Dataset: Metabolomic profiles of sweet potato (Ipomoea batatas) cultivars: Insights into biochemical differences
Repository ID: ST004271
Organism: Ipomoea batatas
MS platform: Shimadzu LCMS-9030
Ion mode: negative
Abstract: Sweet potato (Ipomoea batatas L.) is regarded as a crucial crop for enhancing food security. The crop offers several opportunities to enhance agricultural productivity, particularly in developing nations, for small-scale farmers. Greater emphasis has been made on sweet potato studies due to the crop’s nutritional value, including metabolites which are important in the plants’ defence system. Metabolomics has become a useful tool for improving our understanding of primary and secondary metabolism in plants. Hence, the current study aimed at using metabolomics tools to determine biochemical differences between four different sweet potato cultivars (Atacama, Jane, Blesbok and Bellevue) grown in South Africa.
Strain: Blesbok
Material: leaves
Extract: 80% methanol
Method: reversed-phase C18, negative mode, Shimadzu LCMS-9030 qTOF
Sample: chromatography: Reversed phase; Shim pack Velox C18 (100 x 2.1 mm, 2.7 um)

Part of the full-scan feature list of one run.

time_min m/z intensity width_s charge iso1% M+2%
1.45 353.6332 1.1e3 3 - - -
1.45 353.7987 9.6e2 2 - - -
1.46 353.4176 8.1e2 2 - - -
1.46 723.1792 1.1e3 7 - - -
1.46 354.0292 1.0e3 2 - - -
1.46 353.7349 8.5e2 3 - - -
1.47 356.0985 1.6e3 14 - - -
1.47 354.3023 1.1e3 15 - - -
1.47 367.0672 1.0e3 11 - - -
1.48 178.9954 2.5e3 3 - - -
1.48 353.5384 9.0e2 5 - - -
1.48 751.1478 1.5e3 14 - - -
1.48 452.0061 1.2e3 19 - - -
1.48 354.5138 8.1e2 15 - - -
1.48 473.0403 2.2e3 17 - - -
1.48 761.1021 1.2e3 14 - - -
1.48 353.5122 1.2e3 4 - - -
1.48 746.1454 9.4e2 11 - - -
1.49 351.0728 1.7e3 14 - - -
1.49 179.0348 1.5e3 13 - - -
1.49 353.6216 1.5e3 2 - - -
1.49 353.5804 1.0e3 2 - - -
1.49 354.3448 9.0e2 9 - - -
1.50 465.0660 2.6e3 18 - - -
1.50 745.1407 2.3e3 13 - - -
1.50 271.0701 8.7e2 11 - - -
1.50 454.0170 9.1e2 8 - - -
1.50 760.0973 1.4e3 12 - - -
1.50 135.0447 9.3e2 14 - - -
1.50 354.6596 8.0e2 5 - - -
1.51 353.6540 1.7e3 2 - - -
1.51 354.4573 1.3e3 4 - - -
1.51 709.1908 2.2e3 8 - - -
1.51 353.6946 1.0e3 9 - - -
1.51 354.3659 1.0e3 11 - - -
1.51 354.3892 9.2e2 6 3 92 -
1.51 353.4580 8.5e2 2 - - -
1.52 353.4143 1.0e3 4 - - -
1.52 421.0700 2.4e3 16 - - -
1.52 366.0221 8.0e2 13 - - -
1.53 353.5537 1.1e3 1 - - -
1.53 354.4109 8.6e2 11 - - -
1.53 453.0131 2.3e3 16 - - -
1.54 437.0414 1.6e3 19 - - -
1.54 354.0539 9.2e2 2 - - -
1.54 178.9936 2.2e3 4 - - -
1.55 438.0639 1.3e3 10 - - -
1.55 353.5674 1.2e3 4 - - -
1.55 705.1693 8.1e2 14 - - -
1.55 353.3823 1.1e3 4 - - -
1.55 443.0580 2.1e3 17 1 19 -
1.55 353.4049 9.5e2 2 - - -
1.55 355.2055 8.2e2 13 - - -
1.56 411.0468 1.7e3 18 - - -
1.57 691.1525 1.8e3 4 - - -
1.57 353.2988 1.2e3 2 2 44 -
1.59 442.9846 8.2e2 20 - - -
1.62 465.1259 1.3e3 7 - - -
1.62 353.2011 2.6e3 5 - - -
1.65 375.0308 1.5e3 9 - - -
1.66 316.0760 1.5e3 11 - - -
1.66 353.2057 2.0e3 2 - - -
1.67 448.1186 2.2e3 9 1 38 -
1.67 400.0522 1.3e3 10 - - -
1.67 515.1031 1.3e3 5 - - -
1.68 383.0618 1.9e3 8 - - -
1.69 299.0776 1.4e3 9 - - -
1.70 342.0917 3.0e3 11 - - -
1.70 404.0844 1.2e3 8 - - -
1.71 285.0618 2.8e3 11 1 17 -
1.72 461.1312 1.6e3 15 - - -
1.72 365.0011 1.1e3 2 - - -
1.73 343.0961 9.2e2 6 - - -
1.74 365.0064 1.6e3 2 - - -
1.75 219.0511 1.7e3 11 - - -
1.82 387.1495 9.6e2 14 - - -
1.83 365.0018 1.4e3 7 - - -
1.84 238.0723 1.0e3 10 - - -
1.85 403.1358 1.4e3 15 - - -
1.87 396.0554 2.7e3 15 - - -
1.88 378.1149 1.2e3 8 - - -
1.89 376.1174 2.9e3 10 - - -
1.90 369.0365 1.1e3 11 - - -
1.90 312.0809 3.4e3 11 - - -
1.91 237.0799 8.2e2 8 - - -
1.91 173.0453 2.4e3 10 - - -
1.91 313.0832 9.1e2 8 - - -
1.92 379.0653 3.4e3 14 1 23 -
1.95 503.1416 1.6e3 23 - - -
1.97 360.0810 2.6e3 16 - - -
1.97 377.0859 8.6e2 4 - - -
2.00 534.1345 1.2e3 15 - - -
2.00 409.0753 9.0e2 13 - - -
2.01 335.0789 8.3e2 6 - - -
2.02 321.1017 1.3e3 13 - - -
2.03 361.0843 1.1e3 10 - - -
2.04 427.0654 2.2e3 16 - - -
2.04 334.0701 1.8e3 9 - - -
2.05 339.1302 1.5e3 13 - - -
2.05 344.0997 1.7e3 9 - - -
2.06 343.1026 1.2e3 16 - - -
2.07 405.0598 1.9e3 12 - - -
2.07 406.0868 8.8e2 6 - - -
2.07 407.0592 8.9e2 17 - - -
2.10 405.0835 2.5e3 16 - - -
2.11 395.0543 1.2e3 14 - - -
2.12 179.0348 1.2e3 10 - - -
2.13 377.0844 9.6e2 2 - - -
2.15 177.0190 1.1e3 12 - - -
2.17 377.0653 1.0e3 4 - - -
2.17 340.0759 1.5e3 11 - - -
2.17 402.0685 9.5e2 11 - - -
2.20 375.0700 2.1e3 12 - - -
2.21 305.0702 2.0e3 17 - - -
2.23 421.0754 1.1e3 15 - - -
2.24 728.1993 1.2e3 13 - - -
2.25 438.0713 9.5e2 9 - - -
2.26 403.1616 2.5e3 15 - - -
2.28 355.0949 9.4e2 16 - - -
2.28 371.0917 1.1e3 14 - - -
2.31 437.0706 2.8e3 17 - - -
2.31 120.9961 1.4e3 11 - - -
2.31 497.0616 1.3e3 13 - - -
2.32 469.1128 1.3e3 10 - - -
2.32 391.0656 1.1e3 8 - - -
2.33 285.0441 2.6e3 10 - - -
2.33 427.0418 9.8e2 7 - - -
2.33 307.0261 1.2e3 9 - - -
2.34 370.0867 3.2e3 16 - - -
2.35 435.0527 1.6e3 13 - - -
2.36 357.0363 1.3e3 10 - - -
2.37 301.0830 8.1e2 9 - - -
2.39 621.1446 1.3e3 8 - - -
2.40 599.1633 1.8e3 7 - - -
2.41 368.0688 1.4e3 11 - - -
2.43 300.0810 3.4e3 12 - - -
2.48 305.1065 8.1e2 11 - - -
2.49 705.1691 2.1e3 11 - - -
2.49 330.0316 1.5e3 9 - - -
2.52 175.0610 1.3e3 7 - - -
2.55 503.1416 1.4e3 8 - - -
2.56 399.0939 2.3e3 15 - - -
2.69 485.0923 1.1e3 12 - - -
2.70 174.9560 8.6e2 21 - - -
2.73 112.9853 8.7e2 9 - - -
2.75 126.9046 1.6e3 83 - - -
2.82 343.1029 2.5e3 15 - - -
2.84 325.0929 1.2e3 8 - - -
2.84 539.1122 9.3e2 9 - - -
2.85 342.0915 2.8e3 9 - - -
2.86 409.0757 2.5e3 6 - - -
2.87 503.1416 1.8e3 7 - - -
2.88 363.0696 8.3e2 6 - - -
2.90 180.0382 2.3e3 8 - - -
2.90 353.2012 3.1e3 3 - - -
2.92 443.0583 1.9e3 5 1 30 -
2.92 353.2660 9.0e2 3 - - -
2.93 411.0470 3.0e3 9 - - -
2.94 452.0056 1.8e3 13 - - -
2.94 437.0435 1.4e3 7 - - -
2.94 413.0449 1.2e3 5 - - -
2.94 353.5178 1.1e3 1 - - -
2.94 391.0447 1.0e3 12 - - -
2.94 407.0076 1.1e3 15 - - -
2.95 696.1878 1.6e3 11 - - -
2.95 353.3637 9.1e2 1 - - -
2.95 191.1396 1.7e3 2 - - -
2.95 495.9939 1.2e3 16 - - -
2.96 729.3212 2.0e3 4 - - -
2.96 586.0421 9.2e2 9 - - -
2.96 473.0402 1.6e3 13 - - -
2.97 729.3031 8.1e2 1 - - -
2.97 708.0132 1.4e3 2 2 94 -
2.97 729.3303 1.5e3 3 - - -
2.98 708.4488 1.8e3 2 - - -
2.98 708.9333 9.2e2 2 - - -
2.98 353.6366 1.2e3 2 - - -
2.98 707.8394 1.2e3 1 - - -
2.98 709.5374 9.7e2 2 - - -
2.98 709.0458 1.8e3 2 - - -
2.98 707.6475 1.0e3 3 - - -
2.99 707.4455 1.2e3 3 - - -
2.99 707.5484 8.8e2 2 3 174 -
2.99 730.3202 8.7e2 3 - - -
2.99 708.3158 2.7e3 4 - - -
2.99 707.7383 1.1e3 4 - - -
2.99 191.1470 8.7e2 5 - - -
2.99 707.4809 2.4e3 2 - - -
2.99 515.1410 8.6e2 23 - - -
3.00 707.5770 1.7e3 3 3 69 -
3.00 353.9526 1.6e3 1 - - -
3.00 707.7628 1.2e3 2 - - -
3.00 707.7064 1.1e3 2 - - -
3.00 708.5503 8.7e2 3 - - -
3.00 708.4380 1.5e3 4 - - -
3.00 709.3287 1.4e3 6 - - -
3.00 707.6175 1.4e3 2 - - -
3.01 709.0881 2.3e3 1 - - -
3.01 709.0285 2.3e3 2 - - -
3.01 708.4114 9.5e2 2 - - -
3.01 707.7880 1.2e3 2 - - -
3.01 708.0332 1.1e3 2 - - -
3.02 708.9594 1.6e3 4 - - -
3.02 717.1663 1.5e3 11 - - -
3.02 353.7875 1.3e3 3 - - -
3.02 715.1701 1.2e3 21 - - -
3.02 707.8609 1.6e3 2 - - -
3.02 531.1154 1.4e3 14 - - -
3.02 353.9449 1.1e3 3 - - -
3.02 353.8957 8.9e2 5 - - -
3.03 709.0552 1.9e3 3 1 26 -
3.03 708.4862 1.8e3 4 - - -
3.03 707.9242 1.4e3 5 - - -
3.03 707.4765 2.0e3 2 2 91 -
3.03 354.0326 8.8e2 3 - - -
3.03 709.5898 9.3e2 6 - - -
3.04 707.6778 1.7e3 2 3 145 -
3.04 453.0125 1.4e3 27 - - -
3.04 708.4466 1.1e3 1 - - -
3.04 708.3768 3.1e3 3 - - -
3.04 708.0628 1.3e3 2 - - -
3.04 353.6956 1.0e3 2 - - -
3.04 444.0874 9.3e2 22 - - -
3.04 709.9567 8.6e2 7 - - -
3.05 708.6790 8.5e2 2 - - -
3.05 707.9505 2.1e3 2 - - -
3.05 707.6449 1.2e3 2 - - -
3.06 707.4833 1.8e3 1 - - -
3.06 353.6222 9.0e2 6 - - -
3.06 549.1116 8.4e2 9 - - -
3.06 191.1378 2.1e3 5 - - -
3.06 708.9336 1.9e3 7 - - -
3.06 707.4326 8.6e2 3 - - -
3.06 707.8822 1.2e3 1 - - -
3.07 708.5462 1.3e3 3 - - -
3.07 352.0767 8.5e2 8 - - -
3.07 729.3286 2.9e3 2 - - -
3.07 353.6563 2.2e3 7 - - -
3.07 707.8365 2.1e3 2 - - -
3.07 708.5126 2.0e3 2 - - -
3.07 708.3160 1.9e3 1 - - -
3.07 353.6981 1.6e3 1 - - -
3.07 353.4571 1.2e3 2 - - -
3.08 708.1009 1.7e3 2 - - -
3.08 730.3278 1.0e3 1 - - -
3.09 354.2552 1.2e3 21 - - -
3.09 353.7695 9.7e2 3 - - -
3.09 708.0634 1.3e3 2 - - -
3.10 708.1311 2.4e3 3 - - -
3.10 707.1157 9.8e2 2 - - -
3.10 707.9657 2.7e3 5 - - -
3.10 353.8341 1.5e3 2 - - -
3.10 355.2055 1.2e3 18 - - -
3.10 914.6990 8.1e2 9 - - -
3.11 354.3446 2.1e3 16 - - -
3.11 353.2774 1.0e3 10 - - -
3.11 708.8045 1.8e3 10 - - -
3.11 857.2369 1.1e3 15 1 42 -
3.11 922.1819 9.0e2 11 - - -
3.11 707.8457 2.6e3 7 - - -
3.12 709.6621 1.2e3 11 - - -
3.12 708.6767 1.1e3 4 - - -
3.12 354.6900 1.0e3 21 - - -
3.12 707.4534 1.1e3 4 - - -
3.12 710.3337 9.0e2 5 - - -
3.12 722.1671 8.2e2 17 - - -
3.12 707.6447 1.7e3 2 3 121 -
3.13 709.4075 1.8e3 11 - - -
3.13 707.6870 1.5e3 5 - - -
3.13 354.5876 8.0e2 7 - - -
3.13 354.4838 1.4e3 18 - - -
3.13 354.5645 8.4e2 10 - - -
3.14 709.3318 2.7e3 5 - - -
3.14 707.7461 2.2e3 10 - - -
3.14 729.3421 2.1e3 7 - - -
3.14 709.5585 9.6e2 4 - - -
3.14 709.1219 2.4e3 6 - - -
3.14 354.3662 1.5e3 21 - - -
3.14 708.6173 1.5e3 7 - - -
3.14 354.4577 1.4e3 18 - - -
3.14 744.6312 1.0e3 16 - - -
3.14 354.8128 8.6e2 18 - - -
3.14 707.8155 2.4e3 6 - - -
3.15 707.7808 3.0e3 4 3 105 -
3.15 708.4586 2.6e3 9 2 128 -
3.15 709.0854 2.6e3 4 2 53 -
3.15 325.0932 2.1e3 17 - - -
3.15 354.2317 1.9e3 22 - - -
3.15 708.7368 1.8e3 2 - - -
3.15 354.3896 1.6e3 18 - - -
3.15 709.6993 1.1e3 12 - - -
3.15 353.2775 1.0e3 2 - - -
3.15 354.7887 9.3e2 16 - - -
3.15 354.8669 8.6e2 19 - - -
3.15 708.3930 3.0e3 8 - - -
3.15 707.6116 1.9e3 5 - - -
3.15 709.8398 1.4e3 2 - - -
3.15 354.0111 1.2e3 1 - - -
3.15 921.6800 8.6e2 7 - - -
3.16 353.1902 3.0e3 12 - - -
3.16 354.2084 2.4e3 25 - - -
3.16 708.8663 2.0e3 11 2 106 -
3.16 353.3302 1.8e3 10 - - -
3.16 707.0795 1.7e3 4 - - -
3.16 709.5319 1.6e3 5 - - -
3.16 710.1418 1.3e3 3 - - -
3.16 707.5528 1.2e3 4 - - -
3.16 353.9669 1.1e3 4 - - -
3.16 355.2301 8.7e2 19 - - -
3.16 353.6569 2.3e3 8 - - -
3.16 746.1420 1.7e3 17 - - -
3.16 721.1634 1.7e3 20 - - -
3.16 353.8549 1.2e3 1 - - -
3.16 352.0775 1.0e3 8 - - -
3.17 732.1735 1.7e3 19 - - -
3.17 353.9231 1.5e3 13 - - -
3.17 709.7412 1.1e3 2 - - -
3.17 708.6451 2.0e3 2 - - -
3.17 710.0329 1.7e3 3 - - -
3.17 453.0595 1.0e3 6 - - -
3.17 353.6991 2.1e3 6 - - -
3.17 353.7619 1.9e3 3 - - -
3.17 353.8333 1.7e3 3 - - -
3.17 354.1861 1.6e3 11 - - -
3.17 709.4927 1.4e3 11 - - -
3.17 709.6256 1.4e3 4 3 84 -
3.17 368.0729 8.8e2 8 - - -
3.18 708.7075 1.8e3 2 - - -
3.18 709.4513 1.7e3 8 2 68 -
3.18 707.4917 1.5e3 8 - - -
3.18 750.1598 1.0e3 24 - - -
3.18 367.0675 2.0e3 22 - - -
3.18 353.5097 2.0e3 3 - - -
3.18 354.2774 1.6e3 22 3 38 -
3.18 353.8975 1.1e3 12 - - -
3.18 353.5983 2.4e3 10 - - -
3.18 353.6786 1.7e3 13 - - -
3.18 354.4329 1.6e3 17 - - -
3.18 709.8062 1.4e3 1 - - -
3.18 707.7105 1.3e3 8 - - -
3.18 353.4431 1.3e3 13 - - -
3.18 353.2890 1.0e3 9 - - -
3.18 161.0241 8.4e2 12 - - -
3.19 709.0248 3.0e3 9 - - -
3.19 707.9041 2.2e3 7 - - -
3.19 708.8349 2.0e3 11 - - -
3.19 707.4143 1.5e3 9 - - -
3.19 708.6784 1.4e3 3 - - -
3.19 353.4161 1.4e3 18 - - -
3.19 354.0318 1.3e3 11 - - -
3.19 193.0609 1.1e3 9 - - -
3.19 747.1448 9.0e2 16 - - -
3.19 708.7681 2.2e3 13 - - -
3.19 707.8758 2.2e3 5 - - -
3.19 353.7249 2.1e3 3 - - -
3.19 353.3679 1.9e3 6 - - -
3.19 353.4294 1.2e3 15 - - -
3.19 353.8141 1.2e3 9 - - -
3.19 354.8401 1.0e3 9 - - -
3.19 659.1613 1.9e3 12 - - -
3.19 710.0600 1.5e3 6 - - -
3.19 353.5264 1.4e3 1 - - -
3.19 707.4309 1.3e3 5 - - -
3.19 709.9127 8.9e2 9 - - -
3.19 710.7724 8.4e2 11 - - -
3.20 706.1736 2.5e3 16 - - -
3.20 708.5207 2.0e3 5 - - -
3.20 708.5835 1.8e3 10 - - -
3.20 729.3433 1.6e3 6 - - -
3.20 353.7879 1.5e3 11 - - -
3.20 707.5817 1.4e3 8 - - -
3.20 922.6843 9.0e2 3 - - -
3.20 709.3249 3.3e3 4 - - -
3.20 353.4854 2.1e3 18 - - -
3.20 353.9454 1.8e3 7 1 28 -
3.20 354.3260 1.6e3 20 3 59 -
3.20 385.0777 1.1e3 15 - - -
3.20 680.1397 1.1e3 11 - - -
3.20 436.0739 8.3e2 19 - - -
3.21 351.0726 2.6e3 23 - - -
3.21 353.3892 2.0e3 9 - - -
3.21 353.5776 1.9e3 5 - - -
3.21 354.3021 1.7e3 22 3 50 -
3.21 762.1037 1.4e3 17 - - -
3.21 914.1971 8.8e2 10 - - -
3.21 556.5920 9.9e2 18 - - -
3.21 354.4108 1.5e3 15 - - -
3.21 354.0545 1.4e3 15 - - -
3.22 729.3051 1.9e3 9 - - -
3.22 353.4575 1.8e3 11 - - -
3.22 709.9954 9.7e2 12 - - -
3.22 710.1353 1.3e3 3 - - -
3.22 707.1117 1.1e3 2 - - -
3.22 356.0982 2.6e3 22 - - -
3.22 708.4888 2.2e3 7 - - -
3.22 353.3047 1.6e3 7 - - -
3.22 354.5137 1.2e3 18 - - -
3.22 353.2774 1.2e3 6 - - -
3.22 353.7593 8.3e2 2 - - -
3.23 751.1499 1.5e3 27 - - -
